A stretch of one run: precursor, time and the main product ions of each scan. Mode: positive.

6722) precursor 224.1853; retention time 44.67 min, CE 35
mz 177.9621 intens 3
mz 179.9774 intens 3
mz 182.9344 intens 77
mz 200.7849 intens 4
mz 206.9633 intens 100
mz 207.9880 intens 10

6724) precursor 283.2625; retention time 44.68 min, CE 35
mz 94.9949 intens 21
mz 109.0396 intens 20
mz 110.8416 intens 6
mz 123.1051 intens 10
mz 135.0780 intens 24
mz 149.1134 intens 16
mz 236.9889 intens 10
mz 241.0891 intens 8
mz 247.2890 intens 47
mz 265.1933 intens 100

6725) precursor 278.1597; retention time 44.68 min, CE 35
mz 115.0052 intens 6
mz 214.9090 intens 50
mz 234.9739 intens 12
mz 237.1506 intens 23
mz 241.8304 intens 8
mz 242.7686 intens 100
mz 250.0326 intens 16
mz 260.1154 intens 73
mz 260.8898 intens 25
mz 263.0448 intens 10

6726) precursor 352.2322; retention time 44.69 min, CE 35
mz 113.0976 intens 30
mz 123.1395 intens 26
mz 130.9959 intens 12
mz 153.1805 intens 14
mz 268.0194 intens 14
mz 288.8595 intens 49
mz 325.1565 intens 15
mz 333.3614 intens 15
mz 334.2547 intens 100
mz 335.1258 intens 21

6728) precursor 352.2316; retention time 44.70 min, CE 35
mz 110.8793 intens 18
mz 112.9389 intens 18
mz 131.0393 intens 18
mz 254.8060 intens 16
mz 288.9828 intens 49
mz 306.3338 intens 23
mz 315.8585 intens 16
mz 324.2308 intens 24
mz 334.1727 intens 100
mz 335.1859 intens 27

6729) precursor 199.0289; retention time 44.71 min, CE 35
mz 80.9049 intens 41
mz 82.8960 intens 100
mz 92.9025 intens 38
mz 94.9914 intens 47
mz 97.0154 intens 81
mz 106.9678 intens 40
mz 111.0925 intens 64
mz 120.9906 intens 59
mz 157.9038 intens 93
mz 181.0780 intens 51

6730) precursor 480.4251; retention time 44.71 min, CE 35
mz 239.2917 intens 47
mz 360.0920 intens 45
mz 381.1311 intens 37
mz 408.1595 intens 35
mz 426.1229 intens 66
mz 434.1759 intens 57
mz 439.1206 intens 68
mz 444.2079 intens 42
mz 462.1266 intens 100
mz 470.9579 intens 44

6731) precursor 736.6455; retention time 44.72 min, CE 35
mz 525.1504 intens 98
mz 538.2620 intens 40
mz 639.0140 intens 50
mz 717.5041 intens 100
mz 719.1431 intens 69

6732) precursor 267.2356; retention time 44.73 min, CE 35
mz 94.8560 intens 15
mz 179.0103 intens 14
mz 203.1519 intens 17
mz 209.0813 intens 44
mz 225.1352 intens 14
mz 231.1401 intens 20
mz 234.9655 intens 39
mz 249.1043 intens 100
mz 250.1260 intens 31
mz 250.9512 intens 14

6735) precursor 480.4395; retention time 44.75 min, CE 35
mz 204.2140 intens 31
mz 304.1309 intens 31
mz 327.0375 intens 24
mz 420.1006 intens 42
mz 423.0425 intens 25
mz 434.1068 intens 45
mz 445.1386 intens 27
mz 462.2395 intens 100
mz 463.3426 intens 36
mz 464.4625 intens 31

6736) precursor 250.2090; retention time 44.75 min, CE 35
mz 115.8562 intens 42
mz 116.8787 intens 14
mz 117.9149 intens 13
mz 174.1346 intens 94
mz 180.0540 intens 15
mz 204.1309 intens 23
mz 208.9565 intens 100
mz 226.8716 intens 13
mz 232.0715 intens 65
mz 233.0230 intens 23

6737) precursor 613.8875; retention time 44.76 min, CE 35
mz 354.8983 intens 52
mz 358.3786 intens 18
mz 365.3467 intens 17
mz 427.3774 intens 87
mz 523.6632 intens 45
mz 531.3836 intens 25
mz 568.5648 intens 20
mz 580.6790 intens 46
mz 596.2225 intens 100
mz 605.1234 intens 37

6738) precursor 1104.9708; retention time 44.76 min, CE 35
mz 1034.4609 intens 100

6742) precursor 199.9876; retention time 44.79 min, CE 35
mz 82.9871 intens 2
mz 84.0132 intens 3
mz 110.9716 intens 2
mz 158.9063 intens 100
mz 181.1666 intens 2
mz 182.1096 intens 3

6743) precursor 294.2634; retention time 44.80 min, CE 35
mz 101.0363 intens 4
mz 122.9092 intens 2
mz 173.1104 intens 3
mz 230.1862 intens 3
mz 230.9685 intens 9
mz 248.9435 intens 100
mz 252.8856 intens 2
mz 276.0546 intens 7
mz 277.1636 intens 2

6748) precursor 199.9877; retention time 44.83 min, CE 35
mz 97.9007 intens 2
mz 108.0022 intens 2
mz 110.9532 intens 4
mz 158.8268 intens 100
mz 181.1788 intens 3
mz 182.0966 intens 4

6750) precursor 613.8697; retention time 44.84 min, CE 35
mz 523.3157 intens 52
mz 567.7010 intens 52
mz 586.2354 intens 23
mz 594.9877 intens 74
mz 596.2297 intens 100
mz 597.4693 intens 40

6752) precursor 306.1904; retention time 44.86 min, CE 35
mz 96.9881 intens 21
mz 115.0423 intens 11
mz 125.0909 intens 13
mz 164.8965 intens 11
mz 242.8774 intens 64
mz 257.2318 intens 17
mz 265.0269 intens 20
mz 270.2825 intens 10
mz 288.0432 intens 100
mz 289.0326 intens 69

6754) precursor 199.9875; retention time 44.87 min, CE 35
mz 82.9608 intens 2
mz 97.9400 intens 2
mz 158.8254 intens 100
mz 181.1453 intens 3
mz 182.1501 intens 3

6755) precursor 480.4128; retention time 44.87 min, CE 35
mz 267.1363 intens 12
mz 305.0871 intens 17
mz 399.9414 intens 29
mz 418.8986 intens 10
mz 434.2360 intens 17
mz 438.8374 intens 16
mz 444.3168 intens 17
mz 445.1172 intens 21
mz 462.2486 intens 100
mz 463.5524 intens 12

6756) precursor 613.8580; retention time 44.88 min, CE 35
mz 270.2677 intens 37
mz 411.0969 intens 46
mz 516.9335 intens 32
mz 545.0715 intens 24
mz 568.0657 intens 19
mz 578.2120 intens 55
mz 586.8185 intens 77
mz 595.4073 intens 64
mz 596.1202 intens 100

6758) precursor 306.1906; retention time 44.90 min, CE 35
mz 115.1340 intens 17
mz 165.1687 intens 13
mz 215.0121 intens 13
mz 242.7259 intens 58
mz 247.0352 intens 15
mz 260.0711 intens 14
mz 261.0775 intens 22
mz 265.1739 intens 14
mz 288.1205 intens 100
mz 289.0259 intens 83

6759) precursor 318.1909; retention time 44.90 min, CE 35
mz 136.9467 intens 15
mz 254.8874 intens 28
mz 262.2011 intens 16
mz 272.0062 intens 31
mz 272.8594 intens 35
mz 276.9719 intens 14
mz 282.9725 intens 71
mz 294.6960 intens 15
mz 300.0598 intens 100
mz 301.1121 intens 80

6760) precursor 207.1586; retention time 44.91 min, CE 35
mz 89.0127 intens 22
mz 101.0141 intens 3
mz 132.9946 intens 46
mz 144.9878 intens 38
mz 150.9919 intens 100
mz 161.0787 intens 3
mz 165.9862 intens 4
mz 189.1246 intens 13

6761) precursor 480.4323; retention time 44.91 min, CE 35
mz 335.1790 intens 30
mz 392.0453 intens 32
mz 416.8506 intens 48
mz 422.3568 intens 100
mz 428.0589 intens 28
mz 433.7814 intens 27
mz 435.0808 intens 74
mz 462.3790 intens 78
mz 463.1764 intens 49
mz 463.9430 intens 63

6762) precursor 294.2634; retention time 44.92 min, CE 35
mz 101.0209 intens 3
mz 121.0710 intens 2
mz 123.0291 intens 4
mz 173.0823 intens 3
mz 249.1201 intens 100
mz 252.9748 intens 4
mz 276.2450 intens 13
mz 277.2393 intens 2

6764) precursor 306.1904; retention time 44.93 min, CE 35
mz 115.1267 intens 12
mz 143.0220 intens 9
mz 165.2108 intens 9
mz 171.0491 intens 9
mz 243.0566 intens 44
mz 260.2256 intens 13
mz 260.9487 intens 14
mz 264.8888 intens 29
mz 288.0246 intens 60
mz 289.0328 intens 100

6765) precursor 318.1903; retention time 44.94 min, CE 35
mz 137.0275 intens 9
mz 236.9355 intens 17
mz 246.2589 intens 11
mz 255.0780 intens 54
mz 261.1331 intens 16
mz 272.3087 intens 12
mz 273.0528 intens 49
mz 283.0928 intens 35
mz 299.9739 intens 100
mz 300.8967 intens 71

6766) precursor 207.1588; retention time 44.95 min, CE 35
mz 88.9960 intens 21
mz 123.0904 intens 2
mz 133.0442 intens 52
mz 145.0145 intens 31
mz 151.0294 intens 100
mz 165.9565 intens 2
mz 178.9367 intens 2
mz 189.0780 intens 11
mz 191.0101 intens 2

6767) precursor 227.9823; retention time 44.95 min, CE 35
mz 168.8711 intens 5
mz 169.8719 intens 2
mz 186.8892 intens 100
mz 191.2390 intens 4
mz 193.0927 intens 2
mz 199.1147 intens 2
mz 209.1158 intens 7
mz 209.9940 intens 12

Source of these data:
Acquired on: LTQ-FT (Thermo Fisher Scientific)
This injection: blank injection
Title: LC-MS analysis of parsley
